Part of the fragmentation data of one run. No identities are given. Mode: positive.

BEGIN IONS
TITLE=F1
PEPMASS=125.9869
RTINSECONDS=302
84.959 100
108.042 5
117.039 11
120.983 8
END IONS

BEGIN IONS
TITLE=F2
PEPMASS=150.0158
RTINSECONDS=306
104.005 12
122.018 22
124.030 13
126.999 13
129.061 16
148.014 11
150.013 100
END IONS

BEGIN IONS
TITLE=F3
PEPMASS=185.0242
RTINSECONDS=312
129.075 10
133.984 29
146.041 13
152.952 12
157.032 12
157.062 16
161.037 45
170.045 100
172.969 23
181.972 13
END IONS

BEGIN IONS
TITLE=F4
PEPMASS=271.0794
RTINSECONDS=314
84.964 21
180.009 18
195.064 26
233.038 100
242.051 46
243.058 18
251.041 57
252.063 81
253.181 18
261.068 26
END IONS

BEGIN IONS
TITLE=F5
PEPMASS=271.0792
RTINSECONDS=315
212.030 28
224.036 30
233.014 18
233.043 100
235.041 20
242.045 56
251.041 80
252.059 36
257.068 45
260.079 34
END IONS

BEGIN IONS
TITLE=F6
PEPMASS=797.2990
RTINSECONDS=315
395.075 17
395.167 100
396.077 4
396.171 20
397.170 5
403.139 4
410.099 4
425.120 84
426.128 20
427.131 2
END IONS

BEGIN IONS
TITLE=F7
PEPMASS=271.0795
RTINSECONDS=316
88.073 42
185.989 39
203.029 42
207.025 39
216.003 36
233.037 100
251.042 48
252.062 55
256.264 54
260.071 60
END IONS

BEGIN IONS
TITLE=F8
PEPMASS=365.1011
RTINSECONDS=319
129.069 6
241.095 6
247.045 8
255.285 6
260.921 5
277.106 6
322.886 5
335.052 15
340.129 6
365.104 100
END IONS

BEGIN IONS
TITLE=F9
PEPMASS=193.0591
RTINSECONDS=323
115.044 25
146.034 23
161.038 47
168.944 22
170.038 100
179.025 26
179.046 26
190.070 20
191.059 20
193.061 78
END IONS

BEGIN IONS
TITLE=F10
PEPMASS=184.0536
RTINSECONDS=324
97.973 26
127.060 20
129.074 17
142.989 19
143.091 19
150.025 19
163.040 19
170.040 84
177.984 25
179.050 100
END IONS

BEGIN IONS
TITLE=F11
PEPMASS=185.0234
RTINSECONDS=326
119.048 16
146.000 19
161.037 56
161.108 15
162.053 15
167.134 17
170.041 100
172.972 15
179.051 62
182.049 21
END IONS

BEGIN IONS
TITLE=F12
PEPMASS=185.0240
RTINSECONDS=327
129.071 9
147.041 8
152.045 14
161.037 55
170.043 100
172.969 11
175.045 9
179.043 18
180.051 8
182.051 9
END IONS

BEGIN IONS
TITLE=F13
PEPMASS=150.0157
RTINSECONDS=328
80.991 12
105.032 7
122.018 10
127.991 9
128.994 11
132.002 12
137.997 10
140.951 9
150.015 100
END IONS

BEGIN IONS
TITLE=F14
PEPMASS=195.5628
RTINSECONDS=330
132.017 17
152.029 28
161.039 76
170.042 100
170.180 19
173.049 19
174.970 27
179.050 66
182.050 37
193.061 46
END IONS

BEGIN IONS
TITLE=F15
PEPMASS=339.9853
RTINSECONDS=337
105.035 7
160.039 13
161.048 8
214.043 8
229.089 10
248.898 9
307.142 7
328.104 7
338.110 16
339.987 100
END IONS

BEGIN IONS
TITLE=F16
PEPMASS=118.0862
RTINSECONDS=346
116.069 4
118.088 100
END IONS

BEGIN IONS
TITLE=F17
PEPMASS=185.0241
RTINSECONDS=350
107.087 20
133.981 31
147.020 18
161.038 19
163.961 21
170.042 100
174.992 31
176.040 20
178.986 21
179.044 47
END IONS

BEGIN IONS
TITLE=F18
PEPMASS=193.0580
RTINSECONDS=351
135.042 52
147.126 28
161.033 84
170.042 100
173.040 39
177.076 44
185.053 35
188.055 35
190.060 32
193.057 46
END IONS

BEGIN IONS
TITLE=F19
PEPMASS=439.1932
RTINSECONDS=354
161.030 4
221.010 4
310.935 4
310.983 4
358.169 12
358.668 5
390.975 4
395.942 6
414.885 4
439.192 100
END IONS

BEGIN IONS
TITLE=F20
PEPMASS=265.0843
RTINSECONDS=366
135.082 26
169.052 34
195.052 17
230.927 15
231.090 22
236.089 18
245.098 15
254.095 16
261.142 14
265.088 100
END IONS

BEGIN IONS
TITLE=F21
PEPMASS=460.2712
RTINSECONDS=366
119.085 100
130.054 13
133.064 21
135.082 29
281.137 41
315.272 12
388.883 11
415.211 88
416.216 16
460.276 27
END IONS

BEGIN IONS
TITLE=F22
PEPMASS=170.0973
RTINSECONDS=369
81.067 7
95.052 8
130.011 15
148.023 24
152.033 16
163.008 9
165.037 9
168.036 9
170.098 100
END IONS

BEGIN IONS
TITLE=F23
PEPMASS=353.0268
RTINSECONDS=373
79.050 9
96.090 9
109.103 13
261.226 17
262.216 12
299.908 16
304.052 9
323.341 15
349.059 14
353.032 100
END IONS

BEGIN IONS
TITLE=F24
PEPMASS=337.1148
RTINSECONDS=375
91.054 6
125.016 100
126.021 7
127.015 13
129.064 5
194.048 15
213.064 4
295.926 4
307.160 4
335.267 7
END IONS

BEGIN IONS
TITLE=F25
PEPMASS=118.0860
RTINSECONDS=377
108.023 10
118.086 100
END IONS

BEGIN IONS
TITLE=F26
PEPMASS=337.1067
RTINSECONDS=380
229.092 9
271.222 10
272.884 12
289.064 8
294.914 8
308.925 11
312.906 11
314.915 9
328.045 15
337.105 100
END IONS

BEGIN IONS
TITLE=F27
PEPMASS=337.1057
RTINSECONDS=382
187.026 5
214.028 5
221.925 5
229.088 9
267.075 5
267.962 5
294.889 9
308.909 11
335.219 12
337.104 100
END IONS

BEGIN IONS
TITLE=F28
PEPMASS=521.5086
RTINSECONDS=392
104.110 19
184.073 100
259.094 16
449.868 12
452.503 13
489.506 14
501.000 19
507.497 53
518.327 76
519.331 63
END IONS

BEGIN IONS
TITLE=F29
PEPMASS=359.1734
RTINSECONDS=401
156.037 35
165.042 11
228.055 10
266.952 10
274.891 8
278.151 17
311.063 9
318.303 10
354.171 9
359.174 100
END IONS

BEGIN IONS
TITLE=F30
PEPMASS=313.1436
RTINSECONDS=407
137.099 6
149.060 14
203.038 9
215.033 6
229.086 5
257.083 24
257.111 5
269.084 5
271.091 9
313.146 100
END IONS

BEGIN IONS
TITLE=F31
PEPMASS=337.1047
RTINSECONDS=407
139.123 9
259.092 8
273.032 6
308.909 6
311.146 6
316.096 6
318.132 6
333.932 6
335.126 45
337.104 100
END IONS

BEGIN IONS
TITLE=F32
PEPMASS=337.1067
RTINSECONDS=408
177.016 11
208.113 13
228.097 8
248.955 8
288.890 11
293.039 11
308.905 10
315.115 14
335.126 42
337.106 100
END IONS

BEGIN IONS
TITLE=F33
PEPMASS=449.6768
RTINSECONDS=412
84.047 15
130.050 53
252.097 9
259.097 12
312.114 10
367.185 9
412.160 10
431.511 9
441.661 12
449.679 100
END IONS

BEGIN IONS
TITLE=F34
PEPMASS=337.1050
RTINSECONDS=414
141.093 9
229.089 8
245.219 8
253.170 10
260.892 8
294.909 11
295.885 7
314.110 7
332.369 7
337.105 100
END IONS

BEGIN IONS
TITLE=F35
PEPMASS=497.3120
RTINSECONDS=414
81.069 28
95.085 20
154.997 17
229.082 29
237.034 20
323.146 22
332.926 16
472.060 20
479.291 17
497.311 100
END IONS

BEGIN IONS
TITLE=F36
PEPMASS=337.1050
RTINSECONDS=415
112.111 9
259.095 9
300.910 13
308.906 12
312.883 8
312.922 9
315.107 15
326.993 8
335.256 10
337.102 100
END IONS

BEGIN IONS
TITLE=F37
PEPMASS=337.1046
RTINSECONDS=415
171.063 6
229.206 6
272.065 7
278.129 6
287.895 11
294.928 9
312.929 6
317.885 8
335.276 12
337.105 100
END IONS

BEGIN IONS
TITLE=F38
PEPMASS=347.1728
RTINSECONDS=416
147.035 4
149.014 3
156.038 14
177.007 4
191.036 2
228.051 3
266.153 4
311.066 6
345.245 4
347.173 100
END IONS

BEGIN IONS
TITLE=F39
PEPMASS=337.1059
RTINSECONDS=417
96.045 8
107.036 8
177.855 7
277.130 10
277.899 10
290.895 7
296.916 10
321.904 10
331.213 9
337.105 100
END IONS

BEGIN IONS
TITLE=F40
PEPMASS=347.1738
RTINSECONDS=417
100.055 3
138.028 5
156.035 15
219.015 4
229.089 4
237.062 4
243.030 3
266.152 4
345.109 4
347.174 100
END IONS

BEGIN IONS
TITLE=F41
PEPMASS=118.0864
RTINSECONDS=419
98.991 6
118.086 100
END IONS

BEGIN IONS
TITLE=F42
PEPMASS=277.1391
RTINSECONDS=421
107.084 5
131.001 12
147.028 8
149.010 9
156.032 10
167.026 8
191.022 6
234.949 7
275.077 6
277.141 100
END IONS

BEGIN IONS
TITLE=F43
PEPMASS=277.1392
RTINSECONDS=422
131.004 10
149.012 6
149.120 4
156.035 9
167.021 7
217.041 6
234.954 6
245.038 6
275.076 4
277.140 100
END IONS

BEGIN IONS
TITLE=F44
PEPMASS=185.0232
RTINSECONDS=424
87.956 30
92.988 30
97.081 36
118.044 25
125.987 29
139.044 30
152.036 49
161.033 42
163.035 26
170.045 100
END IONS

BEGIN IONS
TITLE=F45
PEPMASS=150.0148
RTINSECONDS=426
108.988 12
114.982 16
128.018 7
146.031 17
150.015 100
END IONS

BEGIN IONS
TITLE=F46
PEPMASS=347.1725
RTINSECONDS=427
152.987 6
156.041 8
158.995 6
198.123 7
279.897 7
311.067 23
320.908 7
342.888 7
345.250 6
347.173 100
END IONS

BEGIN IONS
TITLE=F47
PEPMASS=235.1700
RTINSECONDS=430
87.958 9
120.005 9
137.020 11
145.023 10
163.028 9
168.930 10
179.112 16
204.947 9
228.974 10
235.171 100
END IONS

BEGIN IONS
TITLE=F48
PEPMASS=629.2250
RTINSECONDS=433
467.177 9
468.177 9
496.172 6
541.208 10
569.201 34
570.210 22
571.209 8
597.203 7
627.347 5
629.227 100
END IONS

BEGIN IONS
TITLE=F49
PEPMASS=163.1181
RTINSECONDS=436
119.056 5
121.089 5
133.981 4
141.089 25
148.076 16
148.098 6
149.102 9
149.123 11
150.109 5
163.118 100
END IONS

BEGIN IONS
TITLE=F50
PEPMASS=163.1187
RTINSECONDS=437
106.061 10
113.057 13
118.072 8
121.090 10
141.084 25
148.075 26
148.096 18
149.104 40
149.120 33
163.118 100
END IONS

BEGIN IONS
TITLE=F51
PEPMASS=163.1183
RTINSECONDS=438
84.963 9
95.008 10
119.061 10
122.018 9
128.993 9
135.091 12
143.959 11
149.016 11
149.122 23
163.119 100
END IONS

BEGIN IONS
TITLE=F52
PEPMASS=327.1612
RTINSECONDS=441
217.051 12
239.070 37
241.054 11
253.089 14
259.094 12
271.094 59
272.084 9
284.943 11
285.109 17
327.163 100
END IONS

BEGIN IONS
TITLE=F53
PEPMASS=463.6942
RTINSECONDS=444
84.046 17
130.051 26
142.037 10
229.087 11
335.256 20
336.272 13
383.158 12
426.161 11
460.225 13
463.696 100
END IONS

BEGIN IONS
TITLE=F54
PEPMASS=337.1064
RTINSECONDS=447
143.137 11
229.091 10
280.089 9
295.154 9
314.924 13
315.893 10
315.947 13
322.118 9
335.261 22
337.103 100
END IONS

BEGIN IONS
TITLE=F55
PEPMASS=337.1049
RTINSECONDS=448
83.087 54
177.039 98
181.071 54
200.985 58
255.047 68
259.108 100
265.137 56
308.912 74
328.192 74
335.267 68
END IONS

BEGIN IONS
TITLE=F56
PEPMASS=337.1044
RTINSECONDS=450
81.067 8
147.110 8
230.870 10
286.922 10
317.093 8
320.910 8
326.918 11
330.913 8
335.258 11
337.104 100
END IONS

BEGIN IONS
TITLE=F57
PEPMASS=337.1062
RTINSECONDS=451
95.089 8
260.918 10
290.912 9
291.926 9
295.908 14
304.973 8
312.936 15
327.395 9
335.158 9
337.106 100
END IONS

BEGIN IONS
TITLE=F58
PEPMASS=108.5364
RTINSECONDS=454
87.003 12
96.009 15
98.513 100
98.645 8
100.083 7
END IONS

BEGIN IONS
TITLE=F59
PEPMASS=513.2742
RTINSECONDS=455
170.802 19
287.115 13
318.767 14
327.292 14
339.282 13
367.187 23
374.160 35
385.183 15
511.257 13
513.273 100
END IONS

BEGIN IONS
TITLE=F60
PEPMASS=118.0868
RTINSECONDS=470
117.072 13
117.961 5
118.086 100
118.128 6
END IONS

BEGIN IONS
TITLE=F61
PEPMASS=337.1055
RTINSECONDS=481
99.991 7
119.086 7
139.036 7
281.915 8
285.789 7
315.120 7
318.214 8
321.244 9
334.127 7
337.105 100
END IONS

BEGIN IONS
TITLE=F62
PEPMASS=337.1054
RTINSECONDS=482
105.076 11
152.121 10
242.056 11
250.073 9
261.038 9
294.916 9
314.906 11
315.156 12
319.696 11
337.104 100
END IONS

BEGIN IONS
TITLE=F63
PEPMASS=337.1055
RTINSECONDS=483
125.093 9
164.155 7
165.093 8
184.839 9
217.142 10
232.935 8
290.901 9
301.080 8
316.164 8
337.105 100
END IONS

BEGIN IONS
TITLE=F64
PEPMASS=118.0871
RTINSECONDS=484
116.039 14
118.084 100
END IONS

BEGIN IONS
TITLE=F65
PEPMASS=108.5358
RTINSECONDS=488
77.994 12
86.006 28
87.005 75
95.923 13
96.011 100
99.014 23
END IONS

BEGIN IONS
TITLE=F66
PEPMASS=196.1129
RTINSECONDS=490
128.063 24
161.040 32
166.104 25
170.046 100
171.041 20
172.096 22
179.046 17
182.054 34
186.984 20
193.058 55
END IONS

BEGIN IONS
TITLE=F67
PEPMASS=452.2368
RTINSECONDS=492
201.050 14
243.093 14
249.075 13
267.096 37
268.093 13
285.102 67
314.391 17
324.122 21
407.905 12
452.236 100
END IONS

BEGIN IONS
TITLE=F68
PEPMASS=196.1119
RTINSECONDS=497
152.032 17
161.038 90
170.045 53
174.975 48
179.049 36
182.060 20
184.053 25
193.059 100
193.107 17
196.114 33
END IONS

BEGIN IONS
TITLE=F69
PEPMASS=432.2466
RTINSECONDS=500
85.027 16
189.121 18
307.671 15
334.134 21
349.164 15
352.996 16
367.181 25
368.878 24
385.197 37
432.248 100
END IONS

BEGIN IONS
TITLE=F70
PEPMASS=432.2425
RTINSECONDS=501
184.030 10
229.094 9
248.089 9
347.954 10
360.404 11
364.933 10
390.913 14
401.355 10
402.861 11
432.246 100
END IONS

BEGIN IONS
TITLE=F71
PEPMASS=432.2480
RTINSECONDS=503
174.152 8
221.115 7
240.181 8
247.096 9
349.174 12
367.185 8
379.179 7
385.194 9
421.731 9
432.246 100
END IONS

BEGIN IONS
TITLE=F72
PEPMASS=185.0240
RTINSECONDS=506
98.973 23
128.061 27
139.987 24
143.999 22
161.040 100
161.968 41
162.964 29
163.948 32
170.038 51
179.044 65
END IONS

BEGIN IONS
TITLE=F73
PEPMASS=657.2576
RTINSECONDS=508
442.194 12
467.172 12
468.176 19
569.243 32
570.248 16
597.237 87
598.244 32
599.240 19
629.267 12
657.262 100
END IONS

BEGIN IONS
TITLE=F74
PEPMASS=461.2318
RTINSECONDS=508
91.037 18
96.090 13
240.032 19
244.793 15
250.096 18
281.107 35
299.119 72
364.859 16
364.893 14
461.234 100
END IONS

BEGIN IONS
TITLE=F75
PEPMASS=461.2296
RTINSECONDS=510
85.030 10
162.929 11
281.106 28
299.118 23
300.988 13
322.120 12
331.117 12
447.078 11
458.348 35
461.235 100
END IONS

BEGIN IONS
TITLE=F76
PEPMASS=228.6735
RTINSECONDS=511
154.114 68
175.040 100
187.038 54
193.128 41
201.059 37
207.140 65
211.076 25
213.055 39
214.064 43
214.157 27
END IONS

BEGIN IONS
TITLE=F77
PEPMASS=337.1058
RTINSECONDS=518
152.951 12
166.087 16
175.109 16
242.906 12
256.899 16
261.146 14
270.926 12
290.905 17
321.300 15
337.108 100
END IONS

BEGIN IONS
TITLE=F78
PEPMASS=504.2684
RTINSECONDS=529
85.027 24
203.064 18
268.870 17
349.167 22
365.148 23
367.189 47
368.180 19
484.058 19
501.244 21
504.263 100
END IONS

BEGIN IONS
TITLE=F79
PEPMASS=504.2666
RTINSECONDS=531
229.090 13
331.881 15
335.185 21
339.205 15
349.171 21
365.153 15
455.227 44
501.368 15
501.779 18
504.270 100
END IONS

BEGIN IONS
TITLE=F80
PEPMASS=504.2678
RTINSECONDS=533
247.085 24
299.108 19
317.187 26
349.169 47
350.181 19
365.658 20
367.182 50
375.025 19
408.868 23
504.266 100
END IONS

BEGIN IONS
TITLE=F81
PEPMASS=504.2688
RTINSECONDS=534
91.037 22
229.066 18
285.089 29
311.112 18
317.178 31
365.151 24
367.188 37
455.233 23
455.731 19
504.272 100
END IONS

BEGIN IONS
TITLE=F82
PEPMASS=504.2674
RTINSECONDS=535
91.039 18
217.771 10
228.061 12
269.111 21
287.117 25
335.183 12
336.890 10
455.227 23
455.733 14
504.269 100
END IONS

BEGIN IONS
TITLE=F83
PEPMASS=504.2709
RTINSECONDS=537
190.974 17
229.081 17
259.097 24
270.115 16
285.105 19
287.120 24
288.123 16
443.817 18
444.246 22
504.266 100
END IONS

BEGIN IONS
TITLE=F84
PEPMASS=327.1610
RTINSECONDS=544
183.080 15
239.075 24
251.110 13
253.083 18
271.102 20
281.166 13
285.126 21
297.118 12
298.121 14
327.165 100
END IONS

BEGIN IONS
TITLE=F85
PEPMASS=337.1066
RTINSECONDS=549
82.950 13
211.065 9
232.935 10
240.912 14
272.063 8
299.883 9
310.915 11
323.707 11
330.910 9
337.104 100
END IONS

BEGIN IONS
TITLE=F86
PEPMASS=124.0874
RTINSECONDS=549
84.962 3
113.964 3
124.088 100
END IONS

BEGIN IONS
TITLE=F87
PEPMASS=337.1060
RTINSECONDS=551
81.070 11
213.090 12
232.848 14
251.123 13
261.145 13
288.895 13
288.915 12
306.112 11
315.186 23
337.106 100
END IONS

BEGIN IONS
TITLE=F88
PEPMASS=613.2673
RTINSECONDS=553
453.239 11
483.232 14
497.224 15
498.223 12
537.253 10
569.285 16
570.254 16
571.255 47
572.247 12
613.265 100
END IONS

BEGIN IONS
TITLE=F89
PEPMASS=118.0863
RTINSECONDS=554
103.956 4
118.086 100
END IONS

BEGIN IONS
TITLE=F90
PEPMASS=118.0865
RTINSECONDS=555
94.942 3
118.086 100
END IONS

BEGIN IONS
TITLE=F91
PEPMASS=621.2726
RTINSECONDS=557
447.216 6
475.241 7
476.210 6
519.231 8
521.253 9
547.221 11
549.255 12
577.295 6
593.284 11
621.276 100
END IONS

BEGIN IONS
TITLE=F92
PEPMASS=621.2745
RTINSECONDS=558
393.967 5
398.982 4
433.206 5
446.213 5
504.790 5
519.241 13
521.250 10
540.009 4
547.214 5
621.272 100
END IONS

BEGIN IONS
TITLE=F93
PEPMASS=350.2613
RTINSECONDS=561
81.069 6
112.029 8
223.054 7
239.240 9
313.205 17
313.272 16
331.215 9
331.276 8
332.213 7
350.261 100
END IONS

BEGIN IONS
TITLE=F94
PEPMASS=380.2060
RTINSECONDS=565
94.033 8
135.123 8
209.970 8
263.095 12
281.084 8
299.117 41
308.911 12
317.121 10
317.144 8
380.203 100
END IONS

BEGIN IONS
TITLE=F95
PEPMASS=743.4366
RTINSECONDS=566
247.135 3
281.175 3
283.946 3
342.832 3
465.205 3
519.289 3
615.426 2
740.422 3
740.926 3
743.436 100
END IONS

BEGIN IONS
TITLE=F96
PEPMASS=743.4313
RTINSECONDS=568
421.275 6
427.945 6
459.990 5
465.214 5
543.015 7
560.398 5
618.496 6
631.454 5
697.323 7
743.432 100
END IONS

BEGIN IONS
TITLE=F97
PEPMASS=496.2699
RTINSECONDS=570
277.214 7
333.172 13
335.186 13
351.184 11
487.263 100
487.768 42
488.280 8
488.768 6
493.269 7
496.270 13
END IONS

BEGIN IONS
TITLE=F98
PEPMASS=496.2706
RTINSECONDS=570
315.159 5
317.179 11
333.173 20
335.189 8
352.192 5
487.263 100
487.764 66
488.271 15
488.774 7
496.265 15
END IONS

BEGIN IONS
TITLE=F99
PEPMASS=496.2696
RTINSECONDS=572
95.087 10
135.122 8
191.043 7
317.185 9
333.177 8
335.189 14
349.170 14
487.265 100
487.769 37
488.273 16
END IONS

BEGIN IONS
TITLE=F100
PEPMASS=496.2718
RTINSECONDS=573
279.040 7
317.183 16
333.177 10
335.200 8
336.193 7
348.148 7
487.264 100
487.770 60
488.268 13
496.271 16
END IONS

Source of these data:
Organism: Citrus sinensis
Mass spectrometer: maXis 4G
Preparation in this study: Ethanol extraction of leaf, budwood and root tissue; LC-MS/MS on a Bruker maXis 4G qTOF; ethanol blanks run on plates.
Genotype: rootstock Swingle
Material: Leaf
Strain: Hamlin scion
Setting: orchard grove
Extract: ethanol
Disease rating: 3
Dataset: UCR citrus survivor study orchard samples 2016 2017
